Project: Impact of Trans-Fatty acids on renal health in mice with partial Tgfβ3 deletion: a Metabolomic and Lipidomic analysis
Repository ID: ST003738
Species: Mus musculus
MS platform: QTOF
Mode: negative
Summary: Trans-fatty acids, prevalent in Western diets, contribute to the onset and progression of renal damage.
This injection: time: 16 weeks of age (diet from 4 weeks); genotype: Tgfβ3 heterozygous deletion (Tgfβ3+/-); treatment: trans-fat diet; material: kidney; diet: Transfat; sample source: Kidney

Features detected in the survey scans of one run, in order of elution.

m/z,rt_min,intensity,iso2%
610.267,3.81,1.1e3,-
518.160,3.81,9.1e2,-
580.235,3.83,2.0e3,-
578.284,3.83,1.3e3,-
570.280,3.83,9.7e2,-
610.372,3.83,9.7e2,-
461.214,3.83,9.3e2,-
625.232,3.85,1.5e3,-
616.283,3.85,1.1e3,-
437.212,3.86,2.8e3,-
492.178,3.86,2.0e3,-
491.183,3.86,1.5e3,-
439.135,3.86,1.2e3,-
579.228,3.86,1.1e3,-
457.189,3.86,9.6e2,-
502.215,3.86,9.2e2,-
371.220,3.88,3.6e3,-
449.163,3.88,3.5e3,21
465.208,3.88,2.7e3,-
433.191,3.88,2.3e3,-
413.212,3.88,2.2e3,-
445.255,3.88,2.1e3,-
568.196,3.88,1.8e3,-
451.228,3.88,1.5e3,-
484.135,3.88,9.9e2,-
411.213,3.88,9.8e2,-
508.213,3.88,9.8e2,-
432.164,3.88,9.7e2,-
404.163,3.88,8.7e2,-
494.161,3.90,3.1e3,-
415.211,3.90,3.1e3,-
470.160,3.90,2.4e3,-
425.163,3.90,1.7e3,-
347.220,3.90,1.4e3,-
642.216,3.90,1.3e3,-
466.165,3.90,1.3e3,-
618.216,3.90,1.1e3,-
425.229,3.90,8.9e2,-
501.177,3.90,8.9e2,-
427.228,3.90,8.7e2,-
408.162,3.90,8.6e2,-
456.182,3.91,2.4e3,-
409.191,3.91,1.1e3,-
389.210,3.93,1.2e3,-
241.058,3.93,9.7e2,-
571.376,3.96,1.2e3,-
256.954,4.00,1.5e3,-
492.347,4.00,8.7e2,-
352.852,4.01,1.1e3,-
164.943,4.01,9.4e2,-
713.285,4.05,1.4e3,-
699.309,4.05,8.8e2,-
620.331,4.08,2.0e3,-
704.336,4.08,1.0e3,-
349.242,4.10,1.4e3,-
352.858,4.10,1.4e3,-
236.951,4.18,9.7e2,-
533.023,4.25,1.8e3,-
206.988,4.26,3.6e3,-
235.926,4.26,1.5e3,-
180.899,4.26,1.1e3,-
623.217,4.28,1.5e3,-
577.085,4.28,1.4e3,-
248.964,4.28,1.1e3,-
164.895,4.30,8.8e2,-
409.273,4.31,2.8e3,-
299.259,4.35,2.0e3,-
624.223,4.35,1.2e3,-
546.281,4.38,2.6e3,-
434.295,4.38,2.6e3,-
473.283,4.38,1.9e3,-
356.164,4.38,1.3e3,-
510.161,4.38,1.2e3,-
565.263,4.38,9.9e2,-
563.091,4.38,9.5e2,-
492.185,4.38,9.2e2,-
500.167,4.38,9.1e2,-
401.163,4.40,3.8e3,-
389.213,4.40,3.6e3,-
384.162,4.40,2.8e3,-
365.210,4.40,2.8e3,-
403.228,4.40,2.7e3,-
436.132,4.40,2.0e3,-
460.213,4.40,1.9e3,-
355.159,4.40,1.8e3,-
422.153,4.40,1.8e3,-
481.206,4.40,1.7e3,-
391.135,4.40,1.5e3,-
463.231,4.40,1.5e3,-
363.214,4.40,1.5e3,-
418.165,4.40,1.4e3,-
377.230,4.40,1.3e3,-
455.206,4.40,1.2e3,-
357.171,4.40,1.2e3,-
467.190,4.40,1.1e3,-
369.214,4.40,1.0e3,-
656.396,4.40,1.0e3,-
520.198,4.40,9.1e2,-
441.191,4.40,8.9e2,-
323.220,4.41,3.1e3,-
594.217,4.41,2.7e3,30
385.191,4.41,2.6e3,-
403.165,4.41,1.2e3,-
463.289,4.41,1.0e3,-
323.258,4.41,1.0e3,-
152.995,4.43,1.7e3,-
442.167,4.43,1.5e3,-
437.231,4.43,1.1e3,-
668.236,4.43,9.7e2,-
313.183,4.43,9.5e2,-
225.006,4.45,1.0e3,-
547.285,4.45,9.0e2,-
248.967,4.46,8.8e2,-
305.249,4.50,1.7e3,-
256.934,4.56,1.2e3,-
594.378,4.58,1.1e3,-
248.964,4.63,1.1e3,-
397.232,4.65,1.8e3,-
206.988,4.66,3.0e3,-
465.225,4.66,8.8e2,-
331.027,4.66,8.7e2,-
502.223,4.70,2.5e3,-
283.008,4.70,8.7e2,-
466.328,4.71,1.6e3,-
653.102,4.71,8.6e2,-
149.908,4.73,1.7e3,-
452.287,4.73,1.6e3,-
352.860,4.73,1.3e3,-
310.965,4.73,1.1e3,-
194.924,4.73,9.9e2,-
68.996,4.73,9.7e2,-
281.969,4.75,9.9e2,-
146.961,4.81,1.2e3,-
435.288,4.85,1.3e3,-
391.224,4.88,1.7e3,-
481.221,4.88,8.8e2,-
443.223,4.90,3.8e3,15
620.232,4.90,2.0e3,-
468.182,4.90,1.6e3,-
486.228,4.90,1.3e3,-
444.181,4.90,9.5e2,-
415.228,4.91,3.7e3,-
472.177,4.91,3.5e3,-
427.179,4.91,3.4e3,-
411.206,4.91,2.6e3,-
429.244,4.91,2.0e3,-
448.169,4.91,1.2e3,-
382.179,4.91,9.9e2,-
462.149,4.91,9.8e2,-
495.166,4.91,8.6e2,-
349.237,4.93,2.6e3,-
410.177,4.93,2.2e3,-
381.175,4.93,1.3e3,-
507.221,4.95,1.4e3,-
417.151,4.95,1.1e3,-
463.245,4.95,8.8e2,-
429.190,4.96,1.2e3,-
152.900,4.96,1.1e3,-
482.166,4.98,2.4e3,59
570.210,4.98,2.2e3,-
225.005,4.98,1.1e3,-
500.227,4.98,1.0e3,-
299.260,5.00,2.6e3,-
494.194,5.00,2.2e3,-
447.271,5.00,2.2e3,-
625.105,5.03,1.1e3,-
571.213,5.03,8.9e2,-
241.059,5.08,8.9e2,-
152.902,5.13,9.7e2,-
331.264,5.21,1.3e3,-
221.969,5.21,8.6e2,-
206.989,5.25,3.1e3,-
331.027,5.25,1.1e3,-
652.103,5.26,1.1e3,-
180.899,5.28,1.1e3,-
248.962,5.31,1.3e3,-
255.942,5.31,9.4e2,-
429.048,5.35,2.8e3,-
256.934,5.36,1.3e3,-
146.961,5.36,1.2e3,-
194.925,5.36,9.8e2,-
180.917,5.38,1.4e3,-
606.040,5.40,2.7e3,-
262.859,5.43,9.1e2,-
184.878,5.45,9.0e2,-
224.965,5.48,3.3e3,-
198.966,5.50,1.8e3,-
152.994,5.50,1.0e3,-
433.966,5.56,1.2e3,-
601.280,5.56,9.3e2,-
550.282,5.58,1.9e3,-
281.967,5.58,9.5e2,-
681.060,5.63,1.5e3,-
310.967,5.63,1.3e3,-
142.897,5.63,1.0e3,-
430.048,5.73,1.0e3,-
180.915,5.76,1.2e3,-
184.950,5.80,1.6e3,-
146.963,5.80,1.1e3,-
236.951,5.81,9.5e2,-
